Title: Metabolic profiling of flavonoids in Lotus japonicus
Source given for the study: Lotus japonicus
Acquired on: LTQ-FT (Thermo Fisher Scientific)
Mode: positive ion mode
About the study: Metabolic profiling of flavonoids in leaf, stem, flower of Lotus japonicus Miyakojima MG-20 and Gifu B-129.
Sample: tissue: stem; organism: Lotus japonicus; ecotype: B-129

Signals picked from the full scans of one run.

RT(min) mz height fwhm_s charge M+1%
17.59 295.2684 6.6e4 19 - -
17.61 294.2611 2.1e4 24 - -
17.64 272.1924 3.8e4 41 - -
17.67 505.3635 2.4e4 122 - -
17.70 272.1924 3.3e4 6 - -
17.77 250.2104 4.0e4 24 - -
17.82 272.1924 3.7e4 25 - -
17.86 295.2684 6.8e4 16 - -
17.86 267.2370 2.8e4 12 - -
17.86 325.0906 2.6e4 4 - -
17.93 284.1115 7.4e4 4 1 20
17.94 439.1942 3.5e4 11 1 17
17.98 252.2179 9.0e4 32 - -
17.99 284.1116 1.1e5 7 1 13
17.99 586.2135 9.5e4 9 1 26
17.99 545.2343 8.4e4 8 1 23
17.99 320.1353 4.8e4 14 1 11
17.99 540.2789 3.5e4 8 1 29
17.99 262.1295 3.4e4 7 - -
18.01 325.0907 7.7e4 14 1 13
18.01 262.1296 2.9e4 9 - -
18.02 627.1927 2.4e4 12 - -
18.05 267.2370 2.9e4 28 - -
18.13 252.2179 7.8e4 14 - -
18.18 272.1928 2.9e4 13 - -
18.21 250.2104 3.7e4 21 - -
18.23 282.0959 7.4e4 5 1 10
18.26 277.1405 5.7e4 9 - -
18.26 541.2030 3.4e4 8 1 19
18.28 451.2798 3.9e4 26 1 25
18.29 552.1454 4.1e4 13 1 22
18.32 425.1936 6.3e4 9 1 22
18.37 414.2867 1.3e5 10 1 23
18.37 372.2396 4.5e4 10 1 21
18.37 360.2032 3.7e4 11 1 16
18.39 810.9207 1.2e5 528 - -
18.39 295.2684 5.3e4 7 - -
18.40 250.2104 3.8e4 7 - -
18.45 432.2246 2.3e4 9 1 25
18.50 295.2684 5.7e4 5 - -
